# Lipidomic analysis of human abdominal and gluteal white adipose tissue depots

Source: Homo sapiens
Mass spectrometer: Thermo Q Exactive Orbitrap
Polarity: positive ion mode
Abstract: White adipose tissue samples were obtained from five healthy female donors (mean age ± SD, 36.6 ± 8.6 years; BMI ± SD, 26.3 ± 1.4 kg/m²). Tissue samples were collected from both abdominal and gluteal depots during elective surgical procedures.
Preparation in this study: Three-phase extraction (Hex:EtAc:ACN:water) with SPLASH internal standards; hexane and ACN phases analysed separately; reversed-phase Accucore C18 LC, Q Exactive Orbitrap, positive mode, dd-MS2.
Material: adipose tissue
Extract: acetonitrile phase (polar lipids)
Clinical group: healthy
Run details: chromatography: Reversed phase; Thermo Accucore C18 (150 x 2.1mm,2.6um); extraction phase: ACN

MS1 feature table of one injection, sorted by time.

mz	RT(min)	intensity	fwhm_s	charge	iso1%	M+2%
630.2337	33.67	3.6e4	90	-	-	-
623.2305	33.67	3.3e4	22	-	-	-
542.8233	33.67	2.5e4	41	-	-	-
298.2020	33.67	2.2e4	19	-	-	-
463.8907	33.67	2.1e4	38	-	-	-
440.8109	33.71	2.8e4	57	-	-	-
447.7842	33.71	2.2e4	25	-	-	-
332.2070	33.71	2.0e4	33	-	-	-
299.1495	33.71	1.8e4	19	-	-	-
283.1551	33.71	1.8e4	19	-	-	-
385.9033	33.76	4.1e4	82	-	-	-
486.8087	33.76	3.3e4	87	-	-	-
430.8747	33.76	3.0e4	89	-	-	-
354.8858	33.76	2.5e4	52	-	-	-
433.8979	33.76	2.4e4	65	-	-	-
314.1968	33.76	2.4e4	55	-	-	-
296.8644	33.76	2.2e4	68	-	-	-
726.6256	33.76	2.0e4	60	-	-	-
599.3805	33.76	2.0e4	19	-	-	-
608.5547	33.80	2.8e4	33	-	-	-
416.3018	33.80	2.1e4	30	-	-	-
460.3282	33.85	2.3e4	57	-	-	-
292.9864	33.85	2.2e4	68	-	-	-
284.1696	33.85	2.2e4	65	-	-	-
445.9607	33.85	2.1e4	41	-	-	-
743.8681	33.85	1.7e4	19	-	-	-
610.8107	33.90	3.4e4	79	-	-	-
540.9093	33.90	2.2e4	27	-	-	-
362.2545	33.94	2.7e4	52	-	-	-
284.1945	33.94	1.9e4	22	-	-	-
419.8831	33.94	1.9e4	52	-	-	-
329.1963	33.94	1.7e4	19	-	-	-
690.8319	33.99	2.0e4	22	-	-	-
493.8292	33.99	1.8e4	19	-	-	-
615.7263	34.08	2.2e4	22	-	-	-
436.3430	34.08	2.1e4	35	-	-	-
390.2495	34.08	1.9e4	19	-	-	-
518.4333	34.12	2.2e4	62	-	-	-
337.2744	34.12	2.1e4	48	-	-	-
313.1642	34.12	1.9e4	41	-	-	-
263.2011	34.12	1.8e4	16	-	-	-
340.2602	34.17	2.2e4	73	-	-	-
470.8226	34.21	2.6e4	65	-	-	-
279.1962	34.21	2.5e4	30	-	-	-
318.2281	34.21	2.3e4	19	-	-	-
299.1493	34.21	1.8e4	14	-	-	-
274.9757	34.26	3.2e4	98	-	-	-
419.3169	34.26	2.5e4	22	-	-	-
348.8779	34.26	2.0e4	13	-	-	-
372.3110	34.30	1.9e4	24	-	-	-
659.5848	34.39	3.8e4	24	-	-	-
332.2071	34.39	2.3e4	24	-	-	-
666.9222	34.39	2.3e4	22	-	-	-
401.1758	34.44	2.3e4	19	-	-	-
360.2387	34.44	2.0e4	27	-	-	-
416.3017	34.44	1.8e4	11	-	-	-
460.3284	34.48	2.1e4	30	-	-	-
362.2538	34.48	2.1e4	24	-	-	-
848.7735	34.53	2.0e4	38	-	-	-
318.1916	34.57	2.2e4	54	-	-	-
299.1493	34.70	2.1e4	16	-	-	-
